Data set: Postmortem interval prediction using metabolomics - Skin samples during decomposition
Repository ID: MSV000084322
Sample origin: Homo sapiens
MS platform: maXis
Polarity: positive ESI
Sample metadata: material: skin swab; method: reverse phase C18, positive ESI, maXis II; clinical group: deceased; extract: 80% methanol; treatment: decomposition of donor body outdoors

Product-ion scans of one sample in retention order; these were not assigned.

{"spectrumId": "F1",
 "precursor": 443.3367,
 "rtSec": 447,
 "peak_list": [[443.3396, 999], [441.3392, 512], [424.3384, 218], [424.2911, 145], [423.3364, 612], [409.3467, 157], [389.1777, 152], [381.2579, 130], [377.3097, 142], [371.1414, 193], [313.2503, 215], [297.0305, 132], [295.2539, 162], [285.1832, 145], [269.1822, 132], [261.1855, 135], [259.0789, 419], [256.1358, 130], [255.1172, 135], [235.1366, 142], [227.1884, 135], [223.1424, 152], [203.0149, 634], [202.9631, 211], [185.0099, 416], [157.0142, 213], [133.1000, 174], [95.0875, 127]]}

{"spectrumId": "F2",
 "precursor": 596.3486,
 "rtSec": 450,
 "peak_list": [[596.3435, 136], [581.3406, 194], [580.3515, 168], [579.3274, 999], [539.2793, 136], [505.2480, 136], [449.1864, 204], [393.1406, 184], [324.2094, 140], [319.0648, 146], [315.1000, 210], [297.2496, 139], [291.0398, 136], [262.9938, 594], [251.1766, 140], [244.9874, 291], [237.0502, 140], [235.0010, 247], [206.9991, 208], [203.1424, 140], [191.1011, 144], [180.9882, 645], [180.9528, 194], [177.1135, 139], [175.0838, 142], [172.1584, 152], [149.0605, 144], [118.0926, 144]]}

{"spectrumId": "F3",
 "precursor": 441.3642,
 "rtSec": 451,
 "peak_list": [[439.3480, 966], [439.3083, 500], [424.3706, 619], [423.3667, 999], [423.3289, 700], [420.0714, 353], [405.3491, 575], [399.1981, 375], [353.2831, 434], [330.2515, 353], [314.2584, 336], [285.1819, 624], [233.0854, 548], [231.1616, 391], [221.1639, 385], [212.1468, 358], [206.1991, 565], [205.1906, 945], [203.1707, 543], [201.1626, 407], [201.1202, 342], [189.0834, 358], [177.1617, 418], [175.1263, 353], [173.1299, 755], [163.1452, 917], [121.0987, 717], [95.0664, 331]]}

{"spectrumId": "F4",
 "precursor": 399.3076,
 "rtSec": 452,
 "peak_list": [[399.3039, 999], [397.2887, 127], [397.2410, 75], [396.2873, 45], [383.3369, 60], [383.2995, 132], [383.2148, 139], [381.3637, 72], [381.3054, 122], [380.3329, 72], [380.2990, 50], [365.3237, 67], [329.2123, 102], [328.3155, 122], [322.3045, 142], [321.2758, 122], [313.1984, 119], [287.2876, 94], [285.2466, 77], [261.1038, 107], [254.2955, 107], [201.0808, 124], [194.0672, 99], [187.1122, 107], [180.1477, 124], [165.1308, 216], [155.1410, 97], [115.0793, 70]]}

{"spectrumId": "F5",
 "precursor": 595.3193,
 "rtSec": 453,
 "peak_list": [[595.3270, 615], [593.4780, 146], [593.4341, 148], [593.2520, 167], [541.1121, 135], [540.2840, 150], [539.2400, 264], [521.2465, 355], [466.1884, 237], [465.1860, 999], [409.1214, 281], [391.2575, 201], [370.1853, 163], [368.2074, 156], [367.1853, 266], [366.1447, 139], [349.1705, 137], [309.1106, 163], [293.1132, 275], [278.9905, 272], [198.9959, 304], [196.9908, 156], [180.9916, 777], [177.1083, 139], [175.1358, 192], [149.1018, 144], [99.0069, 266], [98.9874, 158]]}

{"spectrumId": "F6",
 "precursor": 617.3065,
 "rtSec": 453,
 "peak_list": [[617.3040, 999], [615.4283, 30], [614.4094, 28], [562.2366, 18], [561.2529, 50], [543.2294, 72], [424.2771, 20], [405.1617, 19], [391.1630, 23], [390.1791, 23], [389.1702, 51], [352.1551, 25], [351.1559, 19], [337.1046, 18], [331.1026, 25], [316.0993, 53], [315.0998, 95], [277.2207, 22], [275.0305, 27], [269.1398, 115], [259.0415, 50], [258.1619, 21], [251.1227, 18], [195.0460, 23], [179.0709, 48], [179.0468, 19], [177.0309, 24], [167.0673, 35]]}

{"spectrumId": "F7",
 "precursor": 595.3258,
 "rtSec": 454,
 "peak_list": [[595.3227, 738], [593.3915, 137], [593.3389, 282], [592.3276, 98], [539.2432, 148], [522.2388, 169], [521.2544, 440], [466.1928, 130], [465.1898, 229], [409.1211, 290], [371.1249, 100], [367.1825, 118], [355.0579, 113], [349.1886, 160], [349.1763, 151], [349.1001, 122], [319.2854, 106], [293.1133, 113], [262.9966, 135], [237.0554, 282], [233.0822, 108], [229.1192, 106], [203.1810, 97], [203.1349, 122], [198.9984, 127], [180.9874, 999], [159.1039, 97], [99.0080, 158]]}

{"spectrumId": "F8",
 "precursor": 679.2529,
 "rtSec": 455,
 "peak_list": [[677.3630, 40], [421.3760, 31], [367.1455, 31], [366.1373, 224], [365.1373, 999], [338.1095, 57], [337.1036, 531], [337.0387, 37], [325.2146, 32], [295.2239, 37]]}

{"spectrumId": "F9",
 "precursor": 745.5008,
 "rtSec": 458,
 "peak_list": [[745.4966, 999], [743.5051, 120], [743.4596, 197], [742.5127, 167], [741.3948, 102], [729.4743, 65], [696.4187, 89], [514.2869, 72], [509.2856, 78], [434.2513, 75], [413.2101, 94], [406.2036, 65], [397.2159, 71], [395.2995, 78], [383.2502, 64], [365.1454, 180], [337.1023, 77], [332.1432, 82], [321.1444, 106], [293.2122, 84], [283.1576, 62], [261.1193, 71], [259.1195, 67], [247.1818, 99], [245.1319, 65], [221.0138, 71], [175.0806, 86], [155.0726, 81]]}

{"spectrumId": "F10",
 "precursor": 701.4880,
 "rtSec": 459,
 "peak_list": [[701.4816, 999], [699.5107, 26], [699.4562, 30], [681.5048, 27], [681.4614, 29], [615.3591, 29], [606.3212, 26], [551.2164, 43], [431.3101, 33], [405.2751, 33], [385.2513, 30], [365.0636, 27], [356.2997, 27], [355.1526, 30], [319.0352, 28], [309.2596, 27], [290.2552, 33], [287.0238, 28], [283.2609, 30], [278.0453, 29], [246.1493, 32], [245.1334, 38], [234.0876, 26], [184.0808, 31], [182.1009, 36], [139.1230, 32], [133.0878, 31], [129.0418, 29]]}

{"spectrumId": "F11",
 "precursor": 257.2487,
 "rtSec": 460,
 "peak_list": [[257.2523, 999], [239.1319, 110], [227.1937, 183], [163.0855, 128], [137.1319, 297]]}

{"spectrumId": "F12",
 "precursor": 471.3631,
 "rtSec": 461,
 "peak_list": [[471.3649, 999], [469.3414, 129], [469.3004, 72], [454.3247, 47], [453.3426, 184], [435.2934, 49], [425.3163, 55], [412.3289, 67], [365.3174, 59], [361.3038, 44], [341.2516, 62], [338.2666, 63], [335.1771, 60], [323.2764, 46], [262.0990, 63], [253.0668, 48], [247.1319, 46], [245.2274, 72], [241.0621, 57], [238.0143, 62], [231.1399, 54], [207.2147, 45], [205.1245, 98], [201.1640, 51], [195.0298, 60], [173.1339, 52], [161.1063, 51], [87.9386, 56]]}
